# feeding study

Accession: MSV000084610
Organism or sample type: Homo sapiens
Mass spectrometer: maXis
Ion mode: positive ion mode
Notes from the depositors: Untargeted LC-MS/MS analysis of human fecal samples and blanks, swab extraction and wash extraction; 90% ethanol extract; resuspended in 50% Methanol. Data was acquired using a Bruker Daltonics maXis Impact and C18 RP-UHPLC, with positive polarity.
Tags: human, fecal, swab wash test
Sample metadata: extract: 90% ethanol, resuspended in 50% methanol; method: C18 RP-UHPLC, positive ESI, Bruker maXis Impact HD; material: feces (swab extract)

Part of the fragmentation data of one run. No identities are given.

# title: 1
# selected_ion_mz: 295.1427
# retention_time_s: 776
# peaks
295.1418		30
293.1654		10
293.1268		21
237.1024		100
235.1205		12
235.0890		9
223.0885		13
195.0930		22
179.0621		79
123.0392		13
//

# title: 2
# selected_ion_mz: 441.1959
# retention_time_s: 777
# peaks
255.1133		53
237.1028		86
223.0865		50
209.0720		52
197.0717		54
195.0932		46
181.0781		72
179.0613		48
123.0385		100
121.0590		47
//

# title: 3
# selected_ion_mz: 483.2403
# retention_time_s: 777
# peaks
483.2431		52
295.1422		43
237.1022		70
235.1222		44
223.0870		60
209.0712		67
195.0938		49
181.0779		84
179.0625		41
123.0376		100
//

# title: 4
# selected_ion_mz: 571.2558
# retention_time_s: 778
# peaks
329.1487		69
313.1517		47
311.1363		50
255.1141		69
237.1028		50
223.0869		55
209.0723		69
197.0719		51
181.0783		64
123.0387		100
//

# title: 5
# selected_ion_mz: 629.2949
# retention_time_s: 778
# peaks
341.1484		31
329.1472		100
311.1393		37
255.1124		45
209.0728		39
197.0730		41
195.0933		33
181.0781		41
137.0541		49
123.0384		62
//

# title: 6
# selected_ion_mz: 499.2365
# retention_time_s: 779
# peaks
255.1137		58
237.1025		49
235.1221		41
209.0728		43
197.0729		49
193.0770		39
183.0589		42
181.0784		89
137.0540		39
123.0383		100
//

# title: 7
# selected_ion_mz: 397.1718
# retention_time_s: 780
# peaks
397.1727		30
395.1975		36
267.1134		48
237.1027		30
223.0890		50
209.0724		100
207.0923		23
193.0771		33
181.0794		30
123.0380		59
//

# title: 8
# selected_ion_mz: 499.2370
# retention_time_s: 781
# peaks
295.1435		38
267.1138		31
255.1122		47
237.1029		61
223.0880		39
195.0942		41
181.0789		70
177.0850		37
137.0538		34
123.0383		100
//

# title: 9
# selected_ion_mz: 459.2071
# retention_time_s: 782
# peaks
269.1264		33
255.1124		84
197.0732		56
195.0930		47
183.0582		71
181.0786		66
179.1006		35
179.0632		32
137.0541		42
123.0380		100
//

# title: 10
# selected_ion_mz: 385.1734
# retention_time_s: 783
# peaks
255.1138		100
209.0738		18
197.0743		25
195.0933		25
183.0579		71
181.0792		26
179.0642		25
137.0538		24
123.0387		48
121.0587		17
//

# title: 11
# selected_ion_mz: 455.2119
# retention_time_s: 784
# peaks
295.1428		32
267.1138		57
255.1142		41
237.1037		36
223.0893		40
209.0727		85
193.0782		44
181.0791		34
137.0538		32
123.0379		100
//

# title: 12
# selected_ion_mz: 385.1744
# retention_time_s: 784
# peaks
255.1158		100
237.1037		29
197.0730		18
183.0583		59
181.0788		30
179.0644		21
137.0529		20
123.0774		17
123.0384		47
121.0594		24
//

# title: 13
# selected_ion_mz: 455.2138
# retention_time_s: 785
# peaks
455.2163		38
453.2372		40
237.1039		38
209.0746		72
197.0740		38
195.0948		37
193.0803		37
181.0794		33
137.0542		53
123.0386		100
//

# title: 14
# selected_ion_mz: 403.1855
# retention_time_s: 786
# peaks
401.2057		32
329.1462		28
255.1151		76
213.1042		24
197.0735		62
183.0584		47
181.0799		25
179.0636		24
137.0539		49
123.0384		100
//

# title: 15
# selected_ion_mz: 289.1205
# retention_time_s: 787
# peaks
289.1200		100
287.3047		5
287.1030		4
161.0938		4
159.1143		5
153.0893		5
123.0778		7
123.0357		4
115.0716		7
106.0625		5
//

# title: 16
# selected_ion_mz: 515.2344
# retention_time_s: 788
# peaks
513.2629		37
267.1141		38
255.1147		53
237.1041		42
209.0727		43
197.0732		50
183.0575		38
181.0796		66
137.0544		48
123.0387		100
//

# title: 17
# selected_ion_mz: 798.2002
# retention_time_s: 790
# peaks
798.2004		100
796.4427		24
784.6470		19
784.2466		28
784.0470		20
783.8449		19
232.1272		17
226.9514		18
144.0748		22
133.0847		28
//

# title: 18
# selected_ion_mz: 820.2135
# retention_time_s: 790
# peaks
820.2120		100
817.4362		14
787.1932		15
226.9517		27
210.1159		19
188.1039		15
177.1121		28
166.0896		20
133.0855		18
89.0590		19
//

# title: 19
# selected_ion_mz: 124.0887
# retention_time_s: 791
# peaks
124.0869		8
122.0978		100
121.0901		37
120.0825		15
107.0728		24
106.0671		47
103.0549		4
80.0576		7
79.0556		24
77.0405		14
//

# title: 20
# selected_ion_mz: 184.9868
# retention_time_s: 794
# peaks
148.9624		16
126.9678		53
118.9682		28
118.9454		13
117.9778		13
116.9728		100
114.9571		20
113.9647		27
98.9623		25
97.9695		52
//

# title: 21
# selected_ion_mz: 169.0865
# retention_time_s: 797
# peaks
157.0181		6
155.0391		5
123.0815		17
102.9714		12
88.9105		7
84.9601		100
72.9389		5
//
